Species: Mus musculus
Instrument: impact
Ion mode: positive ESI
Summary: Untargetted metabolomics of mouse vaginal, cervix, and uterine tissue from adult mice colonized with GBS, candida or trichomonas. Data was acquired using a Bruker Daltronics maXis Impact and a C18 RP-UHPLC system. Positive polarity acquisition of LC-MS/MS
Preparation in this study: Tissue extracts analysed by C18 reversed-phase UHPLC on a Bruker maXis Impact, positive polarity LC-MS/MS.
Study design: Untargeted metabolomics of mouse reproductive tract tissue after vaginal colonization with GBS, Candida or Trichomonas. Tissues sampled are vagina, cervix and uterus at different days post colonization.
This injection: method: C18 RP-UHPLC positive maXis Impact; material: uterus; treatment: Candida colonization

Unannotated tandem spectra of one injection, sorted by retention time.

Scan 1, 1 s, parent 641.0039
582.015 9
602.021 100
603.022 18
641.006 11

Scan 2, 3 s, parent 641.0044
540.000 6
582.016 8
602.025 100
603.025 16
641.005 8

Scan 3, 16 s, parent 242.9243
81.071 18
84.083 8
85.069 5
95.085 13
102.093 100
103.097 6
123.117 40
128.106 14
186.911 8

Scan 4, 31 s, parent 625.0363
393.971 2
413.975 1
415.973 1
455.986 2
475.994 2
477.989 4
540.006 10
558.016 4
622.029 100
623.032 17

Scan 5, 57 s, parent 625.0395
393.970 2
413.976 1
415.972 1
455.986 2
475.993 2
477.989 4
540.006 10
558.016 4
622.029 100
623.031 17

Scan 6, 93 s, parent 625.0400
393.970 2
413.977 1
455.987 2
475.993 2
477.988 4
540.005 10
541.008 1
558.016 3
622.029 100
623.032 18

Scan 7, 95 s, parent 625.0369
393.970 2
415.972 1
455.986 2
475.993 2
477.989 4
540.006 10
541.009 1
558.017 3
622.029 100
623.032 17

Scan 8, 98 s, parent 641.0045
475.985 5
540.013 6
562.018 6
582.019 11
602.021 100
603.024 13
641.006 7

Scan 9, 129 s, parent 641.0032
517.985 5
540.008 5
582.014 12
602.023 100
603.025 6
637.979 5
641.005 7

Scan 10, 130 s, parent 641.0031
308.993 5
455.983 6
540.004 7
582.011 12
602.021 100
603.028 19
637.964 8

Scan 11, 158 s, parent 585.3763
102.092 35
123.118 8
202.107 32
203.110 9
302.198 9
385.270 7
402.215 6
455.983 7
558.018 19
585.375 100

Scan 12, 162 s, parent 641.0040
518.008 5
538.012 5
540.002 13
562.013 7
582.016 11
602.025 100
603.020 12
631.002 5
637.971 7
641.003 7

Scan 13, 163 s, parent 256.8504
79.057 6
81.072 21
84.084 14
95.087 9
102.092 100
123.117 31
128.106 14
145.050 40
202.106 42
234.946 12

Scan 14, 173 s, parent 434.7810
102.092 29
123.118 18
145.048 13
202.107 100
203.108 12
284.183 8
334.726 5

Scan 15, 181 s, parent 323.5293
81.072 7
84.083 11
93.069 6
102.092 25
123.117 28
145.048 55
146.052 10
202.106 100
203.110 16
228.128 7

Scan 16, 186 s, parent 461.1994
459.186 42
461.199 100

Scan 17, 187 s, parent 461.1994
133.087 4
459.183 49
461.200 100

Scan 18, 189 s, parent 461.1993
102.092 4
271.113 2
459.187 12
461.199 100

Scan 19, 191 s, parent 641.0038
393.969 6
455.983 9
540.005 13
582.016 10
602.026 100
603.025 17
622.036 12
637.969 9
638.281 5
640.999 12

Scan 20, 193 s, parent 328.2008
81.072 14
99.045 17
102.092 19
123.118 28
143.094 15
145.048 82
159.066 24
202.106 100
203.109 23
216.121 25

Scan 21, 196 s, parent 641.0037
455.992 5
540.003 6
562.016 8
582.014 6
602.025 100
603.023 12
638.279 8
640.995 6

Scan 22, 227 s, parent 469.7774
89.063 40
133.085 100
177.110 39
182.027 39
202.106 38
323.107 26

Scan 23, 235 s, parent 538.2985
89.062 6
133.086 10
144.075 4
177.111 6
202.105 4
535.245 6
535.789 7
538.299 100

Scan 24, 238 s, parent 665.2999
104.107 2
184.074 3
602.040 3
622.027 11
665.300 100

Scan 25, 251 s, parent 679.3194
184.073 3
622.031 3
679.315 100

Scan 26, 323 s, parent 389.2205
123.120 3
184.073 3
327.500 2
389.220 100

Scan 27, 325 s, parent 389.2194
184.074 4
297.489 2
389.219 100

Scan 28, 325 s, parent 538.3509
104.108 15
124.997 5
184.072 100
185.076 10
479.206 3
520.340 19
521.344 11
536.240 3
536.335 5
538.347 7

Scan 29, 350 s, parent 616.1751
184.071 7
415.971 7
475.986 7
477.990 7
540.005 33
557.164 25
558.023 12
558.165 13
614.175 7
616.178 100

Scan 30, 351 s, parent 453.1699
86.098 6
121.102 6
184.070 12
282.279 100
283.279 12
311.251 10
351.180 5

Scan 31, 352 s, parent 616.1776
184.072 7
437.190 7
475.989 7
477.996 7
540.004 26
557.163 21
558.016 13
558.164 11
614.181 9
616.175 100

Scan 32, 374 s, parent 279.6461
86.097 19
104.108 39
125.001 23
136.929 22
149.020 20
154.942 32
184.074 100
190.960 22
198.967 23
216.980 20

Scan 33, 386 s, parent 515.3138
86.098 8
104.108 45
146.982 20
184.072 4
313.273 25
314.277 4
459.248 100
460.251 15
478.329 7
515.316 3

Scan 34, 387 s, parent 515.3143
86.098 4
104.107 36
146.981 23
184.072 4
313.273 23
314.276 5
415.220 2
459.249 100
460.250 16
478.327 3

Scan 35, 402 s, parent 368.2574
134.094 7
174.127 6
184.070 13
368.258 100

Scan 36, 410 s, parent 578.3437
87.046 16
115.039 40
155.010 32
184.073 61
189.075 100
251.032 19
269.040 17
292.300 50
390.277 94
391.279 20

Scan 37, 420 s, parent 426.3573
81.071 6
85.030 95
124.998 8
129.080 5
144.100 13
149.134 6
184.073 36
265.251 7
324.325 16
426.358 100

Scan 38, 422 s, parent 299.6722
104.108 56
125.000 29
131.002 37
136.932 32
154.942 31
184.072 100
190.962 29
198.967 38
216.978 33
228.977 33

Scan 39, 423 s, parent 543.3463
86.098 5
104.108 31
146.981 17
184.072 4
341.305 18
443.256 2
487.280 100
488.283 15
506.361 3
543.346 2

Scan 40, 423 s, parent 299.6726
104.106 33
136.930 29
154.942 35
172.951 28
180.957 23
184.072 100
190.963 27
198.967 25
216.978 24
228.974 31

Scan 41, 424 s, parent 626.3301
175.059 12
184.073 76
185.076 13
341.305 18
441.321 42
442.324 11
541.008 10
622.028 5
623.032 100
624.035 28

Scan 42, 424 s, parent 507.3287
184.072 4
341.304 8
342.310 3
367.324 4
461.264 13
462.265 6
504.308 2
505.275 2
505.314 2
507.329 100

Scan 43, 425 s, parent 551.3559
104.108 11
140.070 7
184.072 70
207.997 9
341.304 13
367.323 11
461.259 7
462.273 6
489.285 17
551.356 100

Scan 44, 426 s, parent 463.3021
140.069 11
163.016 3
184.071 18
294.311 15
312.325 7
463.303 100

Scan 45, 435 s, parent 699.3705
99.045 9
173.083 4
184.073 36
267.268 6
341.306 9
395.316 6
439.341 100
440.347 32
441.350 5
463.342 5

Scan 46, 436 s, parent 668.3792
137.059 20
143.069 7
184.073 89
185.076 5
341.306 13
477.357 100
478.361 31
479.363 5
483.369 43
484.372 12

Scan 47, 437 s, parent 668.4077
137.059 22
184.073 100
185.075 11
267.271 5
341.303 12
477.357 92
478.360 27
479.364 5
483.368 12
484.370 5

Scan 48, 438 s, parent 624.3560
184.073 2
393.971 2
439.342 3
455.985 2
475.994 2
477.989 4
483.368 2
540.006 10
558.016 3
622.029 100

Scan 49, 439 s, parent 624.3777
184.073 2
393.970 2
439.342 2
455.987 2
475.991 2
477.988 4
483.368 4
540.006 10
558.017 4
622.029 100

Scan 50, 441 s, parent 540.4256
104.108 24
123.116 9
184.073 100
185.076 6
283.262 14
340.322 56
341.324 13
520.380 7
538.388 24
540.427 14

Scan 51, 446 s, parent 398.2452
184.073 9
313.208 4
337.204 6
339.215 4
357.229 5
396.231 10
398.244 100

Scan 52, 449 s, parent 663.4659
125.000 1
137.061 2
184.073 51
185.077 3
211.096 2
341.306 2
477.358 9
478.359 2
479.339 1
663.466 100

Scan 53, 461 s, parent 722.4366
184.073 100
185.076 8
361.273 23
364.260 7
539.372 22
540.374 9
542.491 6
663.365 15
666.483 9
722.439 7

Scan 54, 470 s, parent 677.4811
109.066 2
184.072 100
185.075 7
207.998 2
341.305 3
491.370 8
492.376 2
493.384 2
674.441 4
677.480 92

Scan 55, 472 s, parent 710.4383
86.099 5
146.981 9
184.072 29
527.371 100
528.372 34
529.384 8
651.363 98
652.367 43
653.372 13
710.437 41

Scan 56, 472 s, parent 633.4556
184.073 11
239.124 1
341.307 3
353.268 3
477.398 1
491.369 3
493.381 1
495.398 1
631.351 1
633.455 100

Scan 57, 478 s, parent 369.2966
184.071 6
311.292 19
312.298 4
369.297 100

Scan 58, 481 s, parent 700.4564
86.098 2
146.982 2
184.072 100
185.075 4
339.289 3
517.385 11
518.390 3
641.379 8
642.383 4
700.456 7

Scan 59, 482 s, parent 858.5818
86.098 3
184.073 100
185.076 6
675.518 17
676.522 8
799.510 23
800.513 10
855.557 3
856.569 8
858.584 31

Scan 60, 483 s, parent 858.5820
184.072 100
185.076 5
675.519 11
676.522 5
797.498 3
799.510 14
800.510 6
855.559 3
856.572 8
858.584 19

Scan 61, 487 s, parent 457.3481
85.031 32
184.073 13
339.331 7
340.325 5
397.333 7
455.320 6
457.350 100

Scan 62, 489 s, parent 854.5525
184.073 100
185.076 7
669.472 9
670.471 4
671.484 6
793.462 11
794.465 5
795.477 8
852.535 12
854.551 12

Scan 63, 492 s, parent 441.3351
184.072 8
438.439 3
438.504 57
439.508 29
441.335 100

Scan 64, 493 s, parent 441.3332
102.088 4
184.075 12
438.424 4
438.504 100
439.506 34
441.334 98

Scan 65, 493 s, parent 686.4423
121.064 13
147.080 13
163.111 20
184.072 79
279.159 13
341.304 35
545.419 100
546.422 35
683.450 22
684.457 14

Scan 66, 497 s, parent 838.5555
184.072 100
185.076 7
653.474 14
655.490 22
656.495 9
777.468 10
779.482 21
780.487 9
836.541 13
838.557 21

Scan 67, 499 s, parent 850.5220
184.073 100
667.454 38
668.458 15
669.470 58
670.475 22
791.447 35
792.451 15
793.461 63
794.467 23
850.521 30

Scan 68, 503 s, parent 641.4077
184.073 4
638.372 2
639.393 26
641.408 100

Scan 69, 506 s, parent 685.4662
184.073 9
317.208 5
335.220 2
373.233 2
374.239 2
391.251 3
503.380 1
682.436 1
683.453 3
685.466 100

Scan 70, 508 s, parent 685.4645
184.073 11
317.210 3
333.197 2
335.221 3
373.233 3
391.250 2
682.426 3
682.601 1
683.450 3
685.465 100

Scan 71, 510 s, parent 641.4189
184.074 4
186.120 2
255.230 2
283.265 2
556.352 3
638.429 2
639.283 2
639.389 26
641.422 100

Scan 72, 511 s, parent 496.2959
140.067 8
184.074 4
270.315 3
494.462 3
494.566 100
496.294 21

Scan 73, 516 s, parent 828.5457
86.097 3
146.982 8
184.072 100
185.076 5
645.485 11
646.487 4
769.479 9
770.481 4
773.512 3
828.544 22

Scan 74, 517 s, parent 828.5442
86.098 4
146.981 12
184.073 100
185.076 5
623.505 4
645.484 15
646.489 6
769.479 12
770.480 5
828.547 22

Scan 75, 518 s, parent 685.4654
184.071 8
317.207 7
333.204 6
335.216 3
373.229 3
389.228 5
391.241 3
683.340 3
683.449 100
685.465 79

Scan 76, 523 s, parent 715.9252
126.055 6
184.073 100
186.073 6
204.086 12
264.267 17
282.278 5
520.513 5
575.506 27
576.505 9
713.498 4

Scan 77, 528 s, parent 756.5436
146.982 14
184.072 100
185.075 5
551.504 6
552.510 2
573.485 7
574.488 3
697.475 7
698.482 5
756.552 14

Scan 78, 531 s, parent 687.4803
184.072 14
319.225 3
333.204 6
351.216 2
389.233 5
684.343 2
684.452 15
685.334 2
685.464 72
687.480 100

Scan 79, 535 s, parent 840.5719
184.073 100
653.475 8
654.478 9
657.506 17
778.471 9
781.500 15
782.503 7
837.546 7
838.559 9
840.574 19

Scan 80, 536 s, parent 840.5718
184.072 100
653.476 10
654.479 11
657.507 19
778.471 10
781.500 19
782.503 9
837.546 8
838.552 8
840.573 27

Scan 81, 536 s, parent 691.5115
184.072 6
353.233 4
409.259 3
447.289 2
505.350 2
687.474 1
688.484 12
689.117 2
689.498 13
691.512 100

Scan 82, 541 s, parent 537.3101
264.269 4
535.396 4
537.310 100

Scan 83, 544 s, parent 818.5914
146.981 5
184.072 100
185.076 7
635.465 5
637.481 7
639.497 14
761.471 6
763.490 10
816.574 5
818.591 8

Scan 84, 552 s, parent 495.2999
494.502 1
494.565 11
495.300 100
495.570 5

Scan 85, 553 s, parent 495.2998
494.565 18
495.168 1
495.300 100
495.569 8

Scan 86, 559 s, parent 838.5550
146.981 6
184.073 100
185.076 5
655.491 24
656.495 9
657.503 10
779.482 21
780.492 9
781.499 12
838.558 22

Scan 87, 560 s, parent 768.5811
146.982 12
184.073 100
563.537 5
627.533 9
628.540 6
707.500 9
709.516 13
710.516 6
766.576 9
768.588 12

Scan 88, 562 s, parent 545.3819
184.074 2
205.083 11
206.081 2
261.107 3
341.299 4
543.442 2
545.382 100

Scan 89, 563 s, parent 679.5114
184.073 15
367.243 3
421.220 4
423.275 5
505.352 5
676.420 2
676.520 2
677.461 36
679.512 100

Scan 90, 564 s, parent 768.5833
146.982 22
184.073 100
563.538 10
627.536 15
707.500 13
708.502 7
709.514 26
710.516 13
766.572 15
768.588 24

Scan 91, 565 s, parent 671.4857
156.140 6
184.073 8
283.263 8
311.294 7
335.221 10
668.458 7
668.776 15
669.111 18
669.467 21
671.487 100

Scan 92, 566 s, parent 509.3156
507.336 3
509.315 100

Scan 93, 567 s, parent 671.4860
184.071 4
283.265 3
335.221 8
336.220 2
391.248 3
668.465 2
668.772 3
669.114 4
669.466 12
671.486 100

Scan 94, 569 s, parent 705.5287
184.073 100
185.076 9
186.077 3
339.288 5
355.069 3
367.243 2
702.795 9
703.130 8
703.465 7
705.528 54

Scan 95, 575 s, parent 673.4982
184.073 3
334.208 2
335.217 11
336.220 3
337.271 2
391.243 5
669.465 1
670.475 32
671.484 71
673.501 100

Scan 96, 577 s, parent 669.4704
184.073 3
227.129 4
283.262 7
311.294 6
333.199 10
334.200 2
389.230 7
629.367 3
667.454 4
669.468 100

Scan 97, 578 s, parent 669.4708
226.949 3
283.258 6
311.294 4
333.203 12
334.207 3
337.277 2
339.289 3
389.230 4
667.446 3
669.472 100

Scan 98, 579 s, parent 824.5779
146.981 16
184.072 100
639.495 15
641.512 23
642.513 8
763.486 14
765.506 17
766.507 10
822.560 13
824.576 22

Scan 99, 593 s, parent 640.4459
145.100 5
255.232 4
281.248 4
283.263 7
293.211 7
311.293 8
313.269 5
605.473 3
638.563 3
640.446 100

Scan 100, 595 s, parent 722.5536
148.997 1
184.073 29
185.077 1
540.473 1
577.526 2
578.525 6
579.529 3
719.488 2
720.589 1
722.555 100

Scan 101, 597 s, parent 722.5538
148.996 3
184.072 100
185.077 6
226.950 3
577.522 6
578.522 18
579.526 8
664.458 3
719.514 6
722.555 76

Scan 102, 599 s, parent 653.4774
226.951 1
317.208 12
318.212 3
337.276 2
373.235 5
374.237 1
650.112 1
650.429 1
651.466 1
653.475 100

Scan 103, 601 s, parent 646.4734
313.281 5
333.205 27
337.275 6
389.232 9
535.298 4
643.430 9
643.494 5
643.747 10
644.097 5
646.472 100

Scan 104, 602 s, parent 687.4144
184.073 19
684.525 2
685.324 2
685.434 40
685.498 11
687.416 100

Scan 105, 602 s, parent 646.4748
333.203 34
334.207 10
389.229 25
643.419 14
643.501 9
643.760 9
644.097 9
644.443 12
644.501 8
646.475 100

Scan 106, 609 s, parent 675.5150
184.073 11
226.948 6
265.966 4
334.206 5
335.215 10
336.229 5
391.240 4
672.489 23
673.498 24
675.517 100

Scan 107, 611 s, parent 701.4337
184.073 5
226.951 10
631.478 2
697.799 3
698.135 2
698.479 5
698.570 13
699.515 13
699.573 7
701.431 100

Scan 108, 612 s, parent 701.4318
146.981 3
184.073 7
226.952 7
631.493 5
697.797 4
698.129 3
698.494 6
698.571 5
699.516 21
701.429 100

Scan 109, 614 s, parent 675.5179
184.072 7
333.198 3
335.216 9
391.244 4
653.776 4
654.480 4
672.391 4
672.487 10
673.495 18
675.517 100

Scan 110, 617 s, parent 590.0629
158.964 8
216.923 5
226.948 4
320.865 6
587.474 7
587.548 100
588.550 42
590.066 61

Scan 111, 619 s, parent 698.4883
119.088 7
158.962 8
226.949 11
359.221 7
415.237 4
559.488 9
629.472 9
695.487 5
696.551 4
698.488 100

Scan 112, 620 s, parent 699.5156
119.084 6
184.073 5
226.951 26
341.306 5
359.220 19
415.246 7
629.471 5
697.132 6
697.504 15
699.512 100

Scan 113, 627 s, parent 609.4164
158.962 7
283.261 8
609.416 100

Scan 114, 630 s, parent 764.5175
159.117 7
164.010 5
184.074 55
185.077 8
239.237 6
313.269 7
623.433 7
623.504 100
624.506 62
625.511 15

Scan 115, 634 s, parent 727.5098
148.997 7
226.947 7
727.508 100

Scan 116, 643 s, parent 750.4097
184.074 2
226.951 4
361.271 3
709.239 2
709.381 100
710.385 45
711.380 52
712.380 17
713.382 3
750.414 4

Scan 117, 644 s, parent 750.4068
184.070 2
226.951 4
695.348 1
709.380 100
710.383 47
711.379 45
712.381 22
713.390 4
747.483 2
750.409 2

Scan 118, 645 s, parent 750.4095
226.950 3
693.351 2
709.198 2
709.382 100
710.385 41
711.278 1
711.381 48
712.384 16
713.392 3
750.406 3
